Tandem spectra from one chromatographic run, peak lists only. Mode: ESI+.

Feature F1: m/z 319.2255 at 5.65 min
Top (> 70 %)	301.2166, 319.2253
High (30–70 %)	64.0589, 69.0705, 81.0704, 95.0860, 107.0861, 109.1013, 121.1013, 159.1166, 245.1535, 255.2109, 283.2050
Mid (10–30 %)	85.0653, 105.0701, 119.0855, 133.1011, 145.1013, 147.1164, 161.1320, 187.1117, 199.1482

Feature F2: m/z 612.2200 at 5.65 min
Top (> 70 %)	515.1704, 533.1812, 534.1854
High (30–70 %)	423.1072, 516.1746, 575.1919, 576.1943
Mid (10–30 %)	165.0547, 424.1100, 455.1432, 456.1472, 473.1606, 474.1653, 487.1748, 488.1795, 505.1871, 506.1899, 535.1888, 551.1922, 552.1964, 593.2023, 594.2053

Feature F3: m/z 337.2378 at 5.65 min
Top (> 70 %)	69.0705, 85.0654, 223.1694
High (30–70 %)	67.0549, 81.0705, 95.0860, 97.0652, 107.0859, 109.1015, 121.1015
Mid (10–30 %)	55.0549, 57.0342, 83.0495, 83.0860, 93.0703, 105.0707, 111.1173, 119.0859, 123.1169, 133.1012, 135.1167, 147.1170

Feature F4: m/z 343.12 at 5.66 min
Top (> 70 %)	343.1177
Mid (10–30 %)	287.0550, 325.1071
Low (≤ 10 %)	81.0703, 240.2325, 269.0449, 283.0602, 283.0957, 288.0581, 297.1119, 301.0705, 302.0728, 310.0830, 313.0705, 319.2122, 326.1108, 327.0862, 328.0923

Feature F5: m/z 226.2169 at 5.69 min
Top (> 70 %)	69.0706
High (30–70 %)	57.0707, 83.0862, 95.0861, 97.1017, 191.1798
Mid (10–30 %)	55.0550, 71.0863, 81.0706, 86.0606, 93.0704, 97.0654, 100.0763, 107.0861, 109.1017, 111.0810, 111.1174, 114.0917, 121.1015, 135.1171, 149.1327, 226.2166

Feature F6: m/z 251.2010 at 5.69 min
Top (> 70 %)	67.0550, 81.0705, 95.0861, 121.1016
High (30–70 %)	93.0705, 107.0860, 109.1016, 133.1014, 135.1171
Mid (10–30 %)	55.0550, 69.0706, 79.0549, 83.0862, 119.0860, 123.1172, 131.0859, 145.1014, 149.0963, 149.1328, 159.1171, 215.1797, 233.1903

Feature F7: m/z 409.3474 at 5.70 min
Top (> 70 %)	95.0861, 177.1640, 203.1798
High (30–70 %)	107.0860, 109.1017, 121.1016, 149.1327, 163.1483, 175.1484, 189.1641, 205.1590
Mid (10–30 %)	81.0705, 93.0704, 105.0704, 119.0859, 123.1172, 133.1014, 135.1170, 147.1171, 161.1327, 163.1120, 187.1484

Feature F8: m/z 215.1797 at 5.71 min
Top (> 70 %)	215.1797
High (30–70 %)	133.1014
Mid (10–30 %)	81.0705, 95.0860, 119.0859, 121.1015, 131.0858, 145.1014, 147.1171, 159.1170, 173.1327
Low (≤ 10 %)	55.0550, 67.0549, 79.0548, 91.0547, 93.0704, 105.0704, 107.0860, 117.0702, 135.1169, 160.1195, 187.1482

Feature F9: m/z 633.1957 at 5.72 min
Top (> 70 %)	633.1957
Mid (10–30 %)	317.1800, 318.1825, 335.1909, 336.1931
Low (≤ 10 %)	65.8880, 65.8921, 69.0706, 110.8733, 192.8426, 319.1845, 510.7851, 615.1725

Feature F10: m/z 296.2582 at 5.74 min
Top (> 70 %)	69.0704, 81.0704, 95.0859, 153.1272
High (30–70 %)	57.0706, 67.0549, 79.0547, 83.0860, 93.0702, 107.0858, 109.1014, 121.1013, 135.1168
Mid (10–30 %)	55.0185, 55.0549, 71.0861, 97.0649, 97.1013, 111.0808, 123.1168, 135.0807, 149.1325

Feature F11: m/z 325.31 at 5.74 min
Top (> 70 %)	81.0703, 95.0859
High (30–70 %)	57.0342, 57.0706, 67.0548, 69.0705, 71.0861, 83.0860, 97.1015, 109.1013
Mid (10–30 %)	55.0549, 85.1017, 93.0702, 107.0857, 113.9637, 121.1012, 123.1169, 135.1167, 149.1324, 155.1429, 169.1587
Low (≤ 10 %)	85.0654

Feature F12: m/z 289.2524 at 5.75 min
Top (> 70 %)	153.1273
High (30–70 %)	95.0859, 139.1117, 271.2417, 289.2522
Mid (10–30 %)	81.0704, 109.1014, 135.1168, 137.1325, 149.1324, 151.1481, 161.1324
Low (≤ 10 %)	69.0704, 93.0703, 97.0651, 107.0858, 121.1014, 163.1479, 175.1480, 189.1636, 201.1636, 215.1794

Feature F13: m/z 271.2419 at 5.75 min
Top (> 70 %)	105.0701, 271.2416
High (30–70 %)	81.0703, 95.0859, 109.1014, 119.0857, 137.1324, 149.1324, 161.1324, 175.1480, 189.1636, 201.1636, 215.1793
Mid (10–30 %)	69.0704, 107.0857, 121.1013, 123.1169, 133.1012, 145.1011, 147.1168, 159.1167, 187.1480

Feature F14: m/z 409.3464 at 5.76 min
Top (> 70 %)	95.0860, 177.1637, 203.1795
High (30–70 %)	81.0705, 107.0859, 109.1015, 121.1014, 133.1012, 135.1171, 147.1169, 149.1326, 163.1481, 175.1482, 187.1483, 189.1638, 205.1587
Mid (10–30 %)	93.0704, 105.0704, 119.0858, 145.1012, 161.1326, 163.1116

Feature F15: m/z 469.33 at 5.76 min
Top (> 70 %)	95.0860, 109.1015, 133.1012, 217.1587
High (30–70 %)	107.0857, 119.0857, 121.1014, 135.1170, 139.0752, 145.1009, 147.1171, 159.1167, 161.1326, 163.1482, 175.1481, 187.1482, 189.1637, 199.1478, 201.1637, 219.1737, 451.3193
Mid (10–30 %)	81.0704

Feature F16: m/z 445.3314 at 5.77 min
Top (> 70 %)	121.1015, 135.1170, 161.1326, 205.1591
High (30–70 %)	81.0706, 93.0704, 95.0860, 107.0860, 109.1016, 119.0859, 133.1013, 147.1167, 149.1323, 159.1170, 163.1117, 173.1330, 175.1485, 187.1479, 203.1430, 409.3105
Mid (10–30 %)	123.1171, 177.1274

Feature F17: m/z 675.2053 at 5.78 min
Top (> 70 %)	675.2056
Mid (10–30 %)	615.1859
Low (≤ 10 %)	71.0865, 81.0708, 85.8873, 107.8616, 171.0148, 189.0057, 358.3083, 414.9323, 463.0993, 585.3661, 660.1501

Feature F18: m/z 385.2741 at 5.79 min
Top (> 70 %)	93.0705, 107.0859, 119.0858, 121.1015, 133.1014, 135.1170, 147.1171
High (30–70 %)	81.0704, 95.0861, 105.0704, 109.0653, 109.1015, 145.1013, 149.0963, 159.1169, 161.0964, 161.1326, 163.1121, 173.1325, 197.1324, 385.2725
Mid (10–30 %)	177.1272

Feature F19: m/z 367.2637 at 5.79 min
Top (> 70 %)	147.1170
High (30–70 %)	64.0832, 93.0704, 95.0861, 105.0705, 107.0860, 109.1016, 119.0859, 121.1015, 133.1014, 135.1171, 145.1014, 157.1012, 159.1169, 161.1327, 163.1120, 173.1327, 185.1327, 197.1328, 367.2630
Mid (10–30 %)	199.1479, 349.2528

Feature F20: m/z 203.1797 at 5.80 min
Top (> 70 %)	133.1014, 147.1169, 203.1796
High (30–70 %)	95.0860, 105.0703, 109.1016, 119.0858, 161.1326
Mid (10–30 %)	69.0705, 81.0705, 91.0547, 93.0703, 107.0859, 121.1014, 175.1482
Low (≤ 10 %)	55.0550, 67.0549, 83.0862, 84.9604, 123.1172, 135.1169, 148.1201

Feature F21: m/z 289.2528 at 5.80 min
Top (> 70 %)	153.1274
High (30–70 %)	95.0860, 139.1118, 271.2419, 289.2527
Mid (10–30 %)	81.0703, 107.0861, 109.1014, 135.1171, 137.1324, 149.1323, 151.1481, 161.1322, 163.1481
Low (≤ 10 %)	69.0705, 93.0704, 121.1014, 123.1170, 154.1308, 175.1483, 201.1635, 215.1784

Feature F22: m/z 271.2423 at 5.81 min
Top (> 70 %)	105.0702, 271.2420
High (30–70 %)	81.0704, 95.0859, 109.1016, 119.0858, 137.1326, 161.1324, 175.1484, 215.1795
Mid (10–30 %)	69.0705, 107.0859, 121.1017, 123.1170, 133.1013, 145.1009, 147.1169, 149.1325, 159.1171, 187.1487, 189.1635, 201.1639

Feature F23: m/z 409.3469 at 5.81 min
Top (> 70 %)	95.0860, 177.1638, 203.1794
High (30–70 %)	107.0859, 109.1015, 121.1014, 135.1170, 149.1326, 163.1482, 175.1482, 189.1637, 205.1588
Mid (10–30 %)	81.0704, 93.0703, 105.0703, 119.0858, 123.1170, 133.1012, 147.1168, 161.1325, 163.1116, 187.1481

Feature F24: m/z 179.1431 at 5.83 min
Top (> 70 %)	67.0549, 81.0704, 95.0859
High (30–70 %)	79.0548, 83.0496, 91.0547, 93.0703, 97.0652, 119.0857, 179.1430
Mid (10–30 %)	55.0549, 69.0705, 81.0340, 83.0860, 95.0496, 105.0702, 107.0859, 109.1014, 111.0808, 113.0963, 133.1012, 161.1326

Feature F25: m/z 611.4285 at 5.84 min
Top (> 70 %)	317.2094, 335.2072
Mid (10–30 %)	336.2095, 353.2188
Low (≤ 10 %)	74.0779, 81.0704, 95.0866, 121.1020, 150.0923, 318.2094, 351.1844, 354.2201, 363.0885, 381.0984, 423.1096, 441.1179, 473.1592, 515.1705, 533.1804

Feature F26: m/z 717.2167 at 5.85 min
Top (> 70 %)	370.1030
Mid (10–30 %)	371.1063, 717.2161
Low (≤ 10 %)	251.0683, 311.0884, 597.1712, 657.1920

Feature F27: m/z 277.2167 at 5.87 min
Top (> 70 %)	93.0706
High (30–70 %)	79.0550, 81.0706, 95.0862, 107.0861, 121.1017, 135.1172
Mid (10–30 %)	55.0551, 67.0550, 69.0707, 71.0863, 83.0863, 91.0549, 105.0705, 119.0861, 133.1015, 147.1173, 149.1329, 161.1328, 163.1487, 235.1697, 277.2167

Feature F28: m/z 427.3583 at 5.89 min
Top (> 70 %)	95.0863, 109.1019
High (30–70 %)	81.0707, 107.0862, 119.0862, 121.1018, 133.1018, 135.1172, 147.1175, 149.1329, 161.1328, 163.1488, 175.1488, 189.1646, 203.1801
Mid (10–30 %)	93.0707, 105.0705, 123.1173, 159.1171, 177.1645, 187.1489, 205.1593

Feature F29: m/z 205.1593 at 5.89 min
Top (> 70 %)	107.0862, 121.1018, 145.1017, 163.1123, 175.1487
High (30–70 %)	69.0707, 93.0706, 95.0863, 109.1018, 119.0862, 123.1174, 133.1018, 135.1174, 149.1330, 177.1642, 187.1487, 205.1594
Mid (10–30 %)	81.0707, 131.0861, 147.1172, 159.1172, 161.1331

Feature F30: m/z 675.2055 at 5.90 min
Top (> 70 %)	675.2050
Mid (10–30 %)	505.1106
Low (≤ 10 %)	54.9279, 293.0813, 320.0680, 363.1231, 411.7647, 459.5428, 506.1176, 615.1824

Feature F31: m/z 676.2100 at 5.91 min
Top (> 70 %)	676.2089
High (30–70 %)	505.1110
Mid (10–30 %)	506.1144
Low (≤ 10 %)	95.0863, 220.9902, 293.0826, 320.0687, 321.0732, 472.9839, 505.0357, 507.1196, 615.1835, 616.1904

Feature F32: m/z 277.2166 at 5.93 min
Top (> 70 %)	67.0549, 81.0704, 93.0704
High (30–70 %)	55.0550, 69.0705, 79.0548, 81.0341, 91.0547, 95.0496, 95.0860, 105.0703, 107.0859, 109.1015, 121.1015, 133.1013, 151.1118, 277.2162
Mid (10–30 %)	83.0497, 119.0858, 135.1169, 147.1170, 165.1275

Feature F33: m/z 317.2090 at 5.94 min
Top (> 70 %)	63.9209, 317.2084
Mid (10–30 %)	63.9233
Low (≤ 10 %)	70.9134, 95.0858, 113.0882, 290.9132

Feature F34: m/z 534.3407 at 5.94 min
Top (> 70 %)	237.1096, 350.1936, 421.2559
High (30–70 %)	306.2037, 534.3401
Mid (10–30 %)	351.1964, 422.2595
Low (≤ 10 %)	63.9565, 63.9603, 86.0968, 154.0839, 218.1152, 219.0993, 236.1260, 238.1132, 307.2083, 402.2593, 403.2463

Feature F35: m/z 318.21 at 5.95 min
Top (> 70 %)	318.2111
Mid (10–30 %)	95.0858, 107.0853, 147.1165, 161.1328, 216.1523
Low (≤ 10 %)	51.9643, 83.0856, 93.0704, 121.1017, 145.1012, 169.9069

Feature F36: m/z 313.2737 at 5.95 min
Top (> 70 %)	57.0706, 71.0862
High (30–70 %)	57.0343, 85.1017, 95.0860
Mid (10–30 %)	67.0549, 69.0705, 81.0704, 83.0861, 97.1017, 109.1015, 313.2740
Low (≤ 10 %)	55.0550, 58.0739, 89.0601, 103.0759, 107.0863, 111.1175, 117.0914, 121.1018, 123.1171, 257.2479

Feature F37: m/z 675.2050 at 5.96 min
Top (> 70 %)	675.2050
Mid (10–30 %)	63.9391
Low (≤ 10 %)	63.9428, 148.1930, 176.9178, 270.1916, 348.2472, 472.1875, 527.4615, 615.1865

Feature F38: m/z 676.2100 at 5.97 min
Top (> 70 %)	676.2089
High (30–70 %)	515.3196
Low (≤ 10 %)	210.1895, 230.0096, 320.0701, 335.3388, 347.0936, 615.1825, 616.1915

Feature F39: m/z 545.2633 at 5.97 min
Top (> 70 %)	188.0685, 284.1260, 431.1948
High (30–70 %)	398.1942, 545.2632
Mid (10–30 %)	118.0628, 251.1260, 266.1152, 432.1976
Low (≤ 10 %)	142.0628, 229.1209, 285.1293, 302.1362, 335.1358, 345.1206, 352.1893, 361.1160, 385.1893, 445.9077, 449.2001, 459.1870, 475.1847

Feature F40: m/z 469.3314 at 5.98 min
Top (> 70 %)	175.1482, 189.1638
High (30–70 %)	119.0858
Mid (10–30 %)	93.0703, 95.0860, 107.0858, 109.1015, 121.1014, 133.1012, 135.1169, 159.1169, 161.1324, 163.1481, 177.1636, 187.1482, 195.1383, 201.1636, 203.1434, 205.1587, 217.1588, 423.3269, 469.3348

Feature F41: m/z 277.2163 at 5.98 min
Top (> 70 %)	81.0705, 93.0704
High (30–70 %)	67.0550, 69.0706, 79.0548, 81.0341, 91.0548, 95.0497, 95.0861, 105.0704, 107.0860, 109.1015, 119.0859, 121.1015, 133.1015
Mid (10–30 %)	55.0551, 83.0861, 135.1171, 147.1172, 149.1327, 161.1327, 277.2162

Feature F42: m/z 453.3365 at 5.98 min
Top (> 70 %)	187.1483, 201.1640
High (30–70 %)	95.0860, 107.0859, 109.1017, 119.0859, 121.1015, 133.1015, 161.1328, 189.1639, 203.1799, 215.1798, 407.3318
Mid (10–30 %)	145.1017, 147.1172, 159.1167, 163.1482, 173.1326, 175.1484, 205.1592, 219.1744, 289.2164

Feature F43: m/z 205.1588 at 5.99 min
Top (> 70 %)	163.1116
High (30–70 %)	107.0858
Mid (10–30 %)	69.0705, 93.0703, 95.0860, 109.1015, 119.0857, 121.1013, 135.1169, 149.0960, 149.1324, 163.1479, 205.1587
Low (≤ 10 %)	81.0703, 83.0860, 123.1169, 133.1012, 145.1012, 147.1167, 161.1324, 164.1152, 187.1481

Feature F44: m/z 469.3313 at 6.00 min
Top (> 70 %)	175.1482, 189.1638
High (30–70 %)	95.0860, 107.0859, 109.1015, 119.0857, 121.1014, 133.1013, 203.1432
Mid (10–30 %)	93.0704, 135.1169, 147.1169, 161.1326, 163.1481, 176.1515, 177.1639, 187.1482, 190.1673, 201.1638, 203.1794, 205.1590, 217.1587

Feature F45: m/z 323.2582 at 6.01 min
Top (> 70 %)	95.0859, 203.1796
High (30–70 %)	69.0705, 81.0704, 107.0857, 109.1014, 121.1014, 123.1170, 133.1012, 135.1169, 137.1326, 147.1169, 149.1325, 161.1326, 163.1480, 191.1795, 323.2574
Mid (10–30 %)	119.0858, 221.1900, 229.1950, 243.2106, 261.2214

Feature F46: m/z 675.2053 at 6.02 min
Top (> 70 %)	675.2047
Mid (10–30 %)	505.1109
Low (≤ 10 %)	56.9965, 320.1751, 506.1128, 532.1461, 562.6609, 615.1847

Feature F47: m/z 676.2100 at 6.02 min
Top (> 70 %)	676.2081
High (30–70 %)	505.1105
Mid (10–30 %)	506.1140
Low (≤ 10 %)	235.0947, 463.0978, 507.1210, 615.1840, 616.1854

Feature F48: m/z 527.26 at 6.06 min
Top (> 70 %)	410.1685
High (30–70 %)	411.1712, 482.2627, 490.2312, 508.2419
Mid (10–30 %)	311.0912, 312.0950, 409.1645, 438.1630, 483.2654, 491.2343, 509.2446
Low (≤ 10 %)	71.0863, 364.1634, 382.1738, 384.1890, 392.1578, 394.1349, 395.1425, 408.1490, 434.1671, 439.1656

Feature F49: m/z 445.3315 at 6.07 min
Top (> 70 %)	95.0860, 109.1015, 121.1015, 139.0757
High (30–70 %)	69.0341, 69.0705, 81.0704, 107.0858, 119.0857, 123.1170, 133.1011, 135.1168, 147.1170, 149.1325, 159.1163, 161.1322, 163.1483, 175.1481, 187.1487, 189.1641, 205.1590
Mid (10–30 %)	105.0704

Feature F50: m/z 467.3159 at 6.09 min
Top (> 70 %)	233.1536
High (30–70 %)	175.1118, 215.1430
Mid (10–30 %)	109.1015, 121.1013, 125.0599, 133.1013, 139.0754, 189.1637, 205.1587
Low (≤ 10 %)	95.0859, 99.0808, 107.0859, 119.0858, 147.1170, 159.1167, 165.1280, 187.1480, 193.1589, 207.1740, 234.1572, 439.3219

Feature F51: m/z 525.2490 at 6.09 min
Top (> 70 %)	409.1649
High (30–70 %)	507.2385
Mid (10–30 %)	311.0916, 410.1696, 437.1602, 481.2585, 489.2279, 508.2414
Low (≤ 10 %)	71.0863, 263.1280, 309.1126, 325.0709, 339.0857, 352.0937, 363.1596, 381.1719, 391.1540, 407.1474, 423.1441, 433.1637, 482.2608, 490.2305

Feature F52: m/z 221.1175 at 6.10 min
Top (> 70 %)	221.1173
Mid (10–30 %)	137.0599, 163.0755, 174.0677, 175.0756, 179.0704, 203.1068
Low (≤ 10 %)	59.0499, 81.0705, 143.0860, 148.0519, 151.0756, 161.0599, 162.0677, 164.0470, 165.0549, 177.0549, 177.0910, 178.0627, 188.0833, 191.1064, 192.0782

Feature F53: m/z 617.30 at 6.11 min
Top (> 70 %)	189.0058
High (30–70 %)	170.9951, 174.9902, 185.0109, 599.4313
Mid (10–30 %)	153.0210, 167.0367, 169.0155, 171.0315, 181.0524, 195.0682, 197.0106, 199.0265, 203.0214, 211.0266, 215.0217, 225.0420, 229.0367, 239.0579, 253.0732, 335.1508, 337.1681

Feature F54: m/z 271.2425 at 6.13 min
Top (> 70 %)	271.2424
High (30–70 %)	81.0706, 95.0861, 109.1016, 201.1642, 215.1798
Mid (10–30 %)	93.0705, 107.0860, 119.0859, 121.1016, 123.1172, 133.1015, 135.1171, 147.1171, 149.1328, 159.1170, 161.1328, 163.1483, 173.1329, 175.1486, 187.1484, 189.1640

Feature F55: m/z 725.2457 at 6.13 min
Top (> 70 %)	395.0765, 487.1389, 547.1604
High (30–70 %)	513.1551, 531.1658, 545.1817, 563.1907, 591.1868, 623.2126
Mid (10–30 %)	163.0393, 179.0708, 421.0894, 453.1276, 459.1444, 471.1418, 485.1604, 488.1412, 491.0985, 503.1716, 573.1761, 589.1685, 605.2022

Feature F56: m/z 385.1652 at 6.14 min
Top (> 70 %)	311.0916, 324.0996
High (30–70 %)	325.1066, 339.1594
Mid (10–30 %)	71.0499, 227.0701, 256.1088, 267.1017, 269.1175, 280.1096, 281.0811, 281.1171, 283.0601, 293.0809, 297.1110, 310.0832, 312.0949, 323.1639, 367.1548
Low (≤ 10 %)	283.0963, 296.1035, 352.1304

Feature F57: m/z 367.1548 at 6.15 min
Top (> 70 %)	324.0995
High (30–70 %)	293.0811, 311.0916, 325.1063, 339.1591
Mid (10–30 %)	227.0707, 265.0860, 267.1015, 280.1091, 283.0602, 283.0961, 295.0602, 296.0676, 297.1117, 310.0835, 310.1202, 367.1547
Low (≤ 10 %)	253.0859, 270.0526, 278.0936, 281.1167, 352.1306

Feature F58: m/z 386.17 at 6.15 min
Top (> 70 %)	311.0914, 324.0996, 325.1050
High (30–70 %)	293.0813, 312.0949, 339.1593, 340.1628
Mid (10–30 %)	71.0498, 227.0703, 229.0861, 256.1092, 265.0862, 267.1017, 280.1095, 281.1157, 283.0605, 294.0854, 297.1115, 310.0835, 323.1643, 326.1107, 367.1540

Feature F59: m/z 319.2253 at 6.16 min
Top (> 70 %)	319.2251
Mid (10–30 %)	69.0705, 81.0703, 95.0862, 107.0860, 109.1016, 121.1016
Low (≤ 10 %)	54.8950, 57.0707, 67.0548, 69.0344, 71.9708, 93.0705, 123.0809, 133.8777, 171.1183, 187.1496

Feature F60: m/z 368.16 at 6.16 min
Top (> 70 %)	324.0996, 325.1048
High (30–70 %)	293.0813, 311.0914, 339.1593
Mid (10–30 %)	227.0707, 265.0861, 266.0913, 267.1022, 280.1098, 281.1168, 283.0609, 283.0967, 294.0853, 295.0608, 296.0675, 297.1120, 310.0832, 310.1202, 312.0952, 326.1104, 340.1625

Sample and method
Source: Euphorbiaceae
Mass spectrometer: Q-Exactive Plus
Preparation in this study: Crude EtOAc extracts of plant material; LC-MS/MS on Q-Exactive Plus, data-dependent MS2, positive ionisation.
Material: plant crude extract
Setting: New Caledonia
Extract: ethyl acetate
Method: Q-Exactive Plus, ddMS2, positive mode
Data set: New Caledonian Euphorbiaceae part2
